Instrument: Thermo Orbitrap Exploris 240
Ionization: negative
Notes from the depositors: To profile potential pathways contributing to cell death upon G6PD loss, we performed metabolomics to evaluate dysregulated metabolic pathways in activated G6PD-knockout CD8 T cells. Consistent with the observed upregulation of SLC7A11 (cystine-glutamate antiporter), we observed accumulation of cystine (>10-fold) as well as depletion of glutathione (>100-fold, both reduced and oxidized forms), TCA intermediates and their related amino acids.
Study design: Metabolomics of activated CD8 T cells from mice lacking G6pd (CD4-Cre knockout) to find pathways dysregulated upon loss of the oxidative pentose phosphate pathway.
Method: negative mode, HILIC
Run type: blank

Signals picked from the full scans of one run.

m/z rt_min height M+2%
298.877 14.03 2.2e4 -
174.954 14.03 8.6e3 -
204.085 14.03 3.9e3 -
168.030 14.03 3.6e3 -
121.016 14.05 1.2e4 -
114.936 14.05 1.1e4 -
538.795 14.05 9.9e3 -
440.818 14.05 6.8e3 -
477.850 14.05 5.6e3 -
516.784 14.05 4.7e3 -
536.787 14.05 4.7e3 -
359.886 14.05 4.6e3 -
157.006 14.05 4.4e3 -
339.886 14.05 4.3e3 -
118.999 14.05 3.4e3 -
238.910 14.08 9.1e4 -
358.869 14.08 4.5e4 -
316.888 14.08 3.4e4 -
342.895 14.08 1.9e4 -
500.810 14.08 1.5e4 -
496.813 14.08 1.2e4 -
179.976 14.08 6.3e3 -
382.906 14.08 6.0e3 -
596.780 14.08 5.8e3 -
641.091 14.08 5.3e3 -
387.867 14.08 5.0e3 -
396.825 14.08 4.7e3 -
300.931 14.10 1.7e4 -
394.846 14.10 1.6e4 -
194.901 14.10 1.4e4 -
374.846 14.10 1.3e4 -
532.841 14.10 1.1e4 -
276.866 14.10 8.0e3 -
496.794 14.10 6.8e3 -
193.024 14.10 5.3e3 -
419.836 14.10 4.8e3 -
372.835 14.10 4.6e3 -
388.858 14.10 4.4e3 -
279.913 14.10 4.3e3 -
194.951 14.10 3.6e3 -
242.220 14.10 3.5e3 -
256.917 14.13 6.9e3 -
360.923 14.13 6.2e3 -
198.893 14.13 5.7e3 -
194.952 14.13 5.2e3 -
372.970 14.13 4.6e3 -
518.796 14.13 4.3e3 -
158.925 14.13 4.1e3 -
194.942 14.13 3.9e3 -
275.872 14.16 1.4e4 -
188.905 14.16 1.4e4 -
352.890 14.16 1.2e4 -
227.715 14.16 1.1e4 -
472.820 14.16 7.3e3 -
390.900 14.16 6.9e3 -
432.857 14.16 5.4e3 -
216.082 14.16 4.6e3 -
397.853 14.16 4.2e3 -
140.977 14.16 4.1e3 -
437.847 14.16 4.0e3 -
334.939 14.16 4.0e3 -
297.244 14.16 3.5e3 -
274.872 14.18 1.0e5 -
397.226 14.18 7.0e3 -
332.891 14.18 6.6e3 -
450.838 14.18 6.1e3 -
574.798 14.18 5.9e3 -
576.780 14.18 5.3e3 -
636.772 14.18 5.0e3 -
116.934 14.18 4.9e3 -
196.904 14.21 7.6e3 -
576.805 14.21 7.6e3 -
534.805 14.21 6.7e3 -
274.880 14.21 6.6e3 -
147.019 14.21 4.7e3 -
92.975 14.21 4.7e3 -
542.810 14.21 4.6e3 -
254.905 14.21 4.5e3 -
372.948 14.21 4.4e3 -
150.002 14.21 4.3e3 -
233.085 14.21 4.1e3 -
72.009 14.21 3.9e3 -
381.231 14.21 3.7e3 -
462.854 14.23 8.5e3 -
94.979 14.23 8.0e3 -
276.949 14.23 6.5e3 -
175.061 14.23 3.9e3 -
133.051 14.23 3.7e3 -
252.915 14.23 3.7e3 -
180.038 14.23 3.5e3 -
197.895 14.26 2.3e4 -
309.174 14.26 1.2e4 -
598.787 14.26 6.5e3 -
482.817 14.26 5.1e3 -
149.009 14.26 4.9e3 -
434.839 14.26 4.7e3 -
376.926 14.26 4.4e3 -
265.148 14.28 2.0e4 -
352.849 14.28 1.4e4 -
194.901 14.28 1.3e4 -
414.846 14.28 7.3e3 -
518.820 14.28 4.6e3 -
121.016 14.31 9.3e3 -
261.979 14.31 4.5e3 -
349.911 14.31 4.4e3 -
382.934 14.31 4.2e3 -
135.971 14.31 3.7e3 -
174.954 14.34 9.7e3 -
510.859 14.34 5.7e3 -
314.896 14.34 4.0e3 -
337.206 14.34 3.6e3 -
498.847 14.36 5.1e3 -
441.253 14.36 5.0e3 -
536.787 14.36 4.8e3 -
400.825 14.36 4.6e3 -
191.056 14.36 4.2e3 -
512.823 14.36 4.1e3 -
312.823 14.36 3.6e3 -
540.802 14.39 6.9e3 -
194.952 14.39 4.4e3 -
522.810 14.39 4.0e3 -
419.837 14.41 6.2e3 -
337.898 14.41 3.9e3 -
258.975 14.41 3.6e3 -
480.828 14.44 1.7e4 -
310.902 14.44 9.6e3 -
353.200 14.44 9.4e3 -
380.934 14.44 8.3e3 -
402.916 14.44 6.2e3 -
116.072 14.44 5.0e3 -
596.780 14.44 4.2e3 -
457.849 14.47 5.8e3 -
447.847 14.47 3.8e3 -
174.943 14.49 4.9e3 -
339.886 14.49 4.0e3 -
128.035 14.52 3.8e3 -
238.976 14.55 7.8e3 -
207.926 14.55 4.4e3 -
220.945 14.55 4.3e3 -
189.077 14.55 3.9e3 -
357.897 14.55 3.9e3 -
96.976 14.57 9.5e3 -
479.832 14.57 6.6e3 -
180.037 14.57 4.6e3 -
152.035 14.57 4.0e3 -
199.097 14.60 4.0e3 -
223.072 14.60 3.9e3 -
398.836 14.60 3.7e3 -
370.868 14.62 1.0e4 -
196.904 14.62 8.3e3 -
298.942 14.62 7.4e3 -
308.898 14.62 6.0e3 -
147.019 14.62 3.7e3 -
136.962 14.65 3.0e4 -
220.900 14.65 1.0e4 -
394.865 14.65 8.1e3 -
379.853 14.65 6.1e3 -
125.900 14.65 4.8e3 -
518.796 14.65 4.2e3 -
244.985 14.65 4.1e3 -
427.847 14.65 3.9e3 -
340.906 14.65 3.5e3 -
520.821 14.68 7.2e3 -
458.829 14.68 5.5e3 -
314.888 14.68 4.4e3 -
138.971 14.68 4.1e3 -
220.936 14.68 3.7e3 -
438.828 14.68 3.5e3 -
121.016 14.71 1.2e4 -
155.005 14.71 7.9e3 -
292.891 14.71 4.8e3 -
80.917 14.71 3.7e3 -
598.787 14.71 3.7e3 -
407.850 14.71 3.6e3 -
520.850 14.71 3.4e3 -
300.885 14.73 1.0e4 -
387.867 14.73 4.3e3 -
402.833 14.73 4.3e3 -
366.856 14.73 3.7e3 -
109.015 14.76 4.2e3 -
174.954 14.78 9.5e3 -
158.127 14.78 5.9e3 -
534.805 14.78 5.2e3 -
280.986 14.78 4.5e3 -
131.035 14.78 3.9e3 -
400.890 14.81 6.4e3 -
80.012 14.81 4.1e3 -
334.938 14.81 3.9e3 -
73.971 14.81 3.7e3 -
118.952 14.84 3.8e4 -
219.081 14.84 4.1e3 -
176.984 14.87 3.9e4 -
134.973 14.87 1.4e4 -
139.038 14.87 5.2e3 -
300.968 14.89 8.7e3 -
324.875 14.89 5.8e3 -
378.860 14.89 5.6e3 -
518.795 14.89 4.4e3 -
115.004 14.89 4.3e3 -
198.965 14.89 4.3e3 -
241.001 14.89 4.1e3 -
218.911 14.92 5.2e3 -
111.025 14.92 5.2e3 -
382.894 14.92 4.5e3 -
398.836 14.92 3.9e3 -
133.051 14.92 3.8e3 -
437.847 14.92 3.6e3 -
71.014 14.92 3.4e3 -
197.958 14.94 4.6e3 -
439.833 14.94 3.8e3 -
294.179 14.94 3.7e3 -
456.857 14.97 4.6e3 -
441.253 14.97 4.5e3 -
380.905 14.97 3.7e3 -
310.935 15.00 4.2e3 -
399.864 15.00 3.7e3 -
158.944 15.03 2.2e4 -
96.976 15.03 1.9e4 -
340.906 15.03 4.0e3 -
77.969 15.03 3.9e3 -
276.942 15.05 5.1e3 -
348.898 15.05 4.8e3 -
424.898 15.05 4.0e3 -
236.921 15.08 1.3e4 -
258.903 15.08 1.0e4 -
166.957 15.08 5.8e3 -
422.916 15.08 4.8e3 -
320.896 15.08 4.4e3 -
216.082 15.08 3.7e3 -
196.929 15.11 5.0e4 -
338.869 15.11 1.8e4 -
302.968 15.11 8.0e3 -
258.975 15.11 4.5e3 -
160.962 15.11 3.9e3 -
542.810 15.11 3.6e3 -
442.872 15.13 6.0e3 -
336.881 15.13 4.7e3 -
296.888 15.13 4.2e3 -
140.977 15.13 3.5e3 -
302.893 15.16 8.9e3 -
218.986 15.16 4.2e3 -
96.976 15.19 1.4e4 -
416.847 15.19 7.7e3 -
298.914 15.19 7.6e3 -
362.935 15.19 5.1e3 -
534.805 15.19 4.1e3 -
402.880 15.19 3.7e3 -
356.908 15.19 3.6e3 -
141.014 15.22 7.8e3 -
72.009 15.22 3.8e3 -
201.113 15.22 3.6e3 -
220.944 15.22 3.4e3 -
214.939 15.24 1.5e4 -
360.869 15.24 9.6e3 -
334.927 15.24 9.4e3 -
378.879 15.24 7.7e3 -
335.902 15.24 5.9e3 -
388.858 15.24 5.1e3 -
278.997 15.24 4.1e3 -
218.976 15.24 3.7e3 -
274.906 15.27 1.8e4 -
103.999 15.27 4.5e3 -
194.912 15.27 4.1e3 -
220.936 15.27 3.9e3 -
167.997 15.27 3.5e3 -
338.898 15.30 8.2e3 -
438.901 15.30 7.3e3 -
430.847 15.30 4.7e3 -
199.097 15.30 4.2e3 -
244.985 15.30 3.3e3 -
400.861 15.32 7.8e3 -
339.927 15.32 5.0e3 -
208.934 15.32 4.8e3 -
240.871 15.32 4.3e3 -
180.066 15.32 3.8e3 -
256.896 15.35 1.3e4 -
438.846 15.35 7.1e3 -
457.849 15.35 5.6e3 -
143.991 15.35 4.8e3 -
241.965 15.35 4.4e3 -
131.071 15.35 4.0e3 -
518.795 15.35 3.9e3 -
120.017 15.38 6.0e3 -
233.085 15.38 3.6e3 -
336.898 15.41 2.0e4 -
334.873 15.41 6.4e3 -
278.000 15.41 4.9e3 -
165.020 15.41 3.8e3 -
197.994 15.41 3.6e3 -
174.954 15.44 1.3e4 -
402.851 15.44 6.6e3 -
133.051 15.44 4.0e3 -
194.911 15.44 3.9e3 -
420.854 15.44 3.8e3 -
155.947 15.44 3.7e3 -
220.965 15.46 1.3e4 -
302.928 15.46 5.5e3 -
311.169 15.46 5.4e3 -
268.932 15.46 5.0e3 -
188.966 15.46 4.3e3 -
438.829 15.46 4.0e3 -
256.961 15.46 3.5e3 -
157.050 15.46 3.5e3 -
235.953 15.49 2.7e4 -
181.947 15.49 1.6e4 -
114.936 15.49 7.2e3 -
436.821 15.49 5.2e3 -
427.847 15.49 3.9e3 -
414.875 15.52 4.7e3 -
376.854 15.55 1.7e4 -
178.918 15.55 5.3e3 -
576.817 15.55 4.9e3 -
313.931 15.55 4.9e3 -
241.001 15.55 4.0e3 -
85.999 15.55 3.9e3 -
458.846 15.57 1.7e4 -
277.931 15.57 5.0e3 -
440.835 15.57 4.0e3 -
378.908 15.60 5.7e3 -
189.077 15.60 4.8e3 -
174.954 15.63 1.2e4 -
350.860 15.63 1.1e4 -
180.041 15.63 5.3e3 -
173.045 15.63 4.6e3 -
300.870 15.66 7.0e3 -
197.097 15.66 4.7e3 -
476.856 15.66 4.3e3 -
147.019 15.66 3.8e3 -
225.150 15.66 3.5e3 -
175.061 15.68 5.5e3 -
157.006 15.68 4.6e3 -
121.016 15.71 1.2e4 -
174.943 15.71 6.4e3 -
336.863 15.71 5.8e3 -
228.004 15.71 4.3e3 -
293.997 15.71 4.2e3 -
216.919 15.71 4.1e3 -
416.865 15.74 7.8e3 -
337.891 15.74 7.6e3 -
379.872 15.74 7.2e3 -
358.898 15.74 7.0e3 -
320.968 15.74 6.6e3 -
357.898 15.74 5.4e3 -
115.004 15.74 4.9e3 -
194.912 15.74 4.9e3 -
390.959 15.74 4.2e3 -
254.920 15.76 1.6e4 -
372.970 15.76 6.6e3 -
95.976 15.76 5.0e3 -
560.796 15.76 4.8e3 -
372.948 15.76 4.5e3 -
216.082 15.76 3.8e3 -
270.925 15.79 2.0e4 -
176.943 15.79 1.9e4 -
349.911 15.79 6.3e3 -
482.817 15.79 4.6e3 -
167.997 15.79 4.0e3 -
111.009 15.81 4.8e4 -
159.965 15.81 1.5e4 -
500.828 15.81 1.0e4 -
314.887 15.81 7.7e3 -
494.804 15.81 7.0e3 -
578.805 15.81 6.7e3 -
174.953 15.81 5.5e3 -
359.886 15.81 5.2e3 -
340.876 15.81 4.8e3 -
191.025 15.81 4.5e3 -
412.828 15.84 9.5e3 -
131.035 15.84 7.2e3 -
239.129 15.84 6.8e3 -
146.025 15.84 5.9e3 -
74.025 15.84 5.8e3 -
86.025 15.84 5.2e3 -
128.035 15.84 4.9e3 -
191.056 15.84 4.4e3 -
138.971 15.84 3.7e3 -
514.805 15.87 9.4e3 -
536.787 15.87 8.7e3 -
372.835 15.87 8.6e3 -
414.864 15.87 8.1e3 -
470.813 15.87 7.6e3 -
193.024 15.87 6.5e3 -
228.921 15.87 5.6e3 -
456.835 15.87 5.2e3 -
90.971 15.87 4.9e3 -
236.874 15.87 4.1e3 -
96.967 15.89 5.4e4 -
254.905 15.89 1.8e4 -
173.009 15.89 1.1e4 -
395.845 15.89 1.1e4 -
472.821 15.89 1.1e4 -
460.835 15.89 1.1e4 -
292.869 15.89 8.5e3 -
114.936 15.89 8.4e3 -
470.834 15.89 8.2e3 -
396.843 15.89 8.0e3 -
199.947 15.89 5.4e3 -
196.889 15.89 5.0e3 -
191.014 15.89 4.8e3 -
198.032 15.89 4.7e3 -
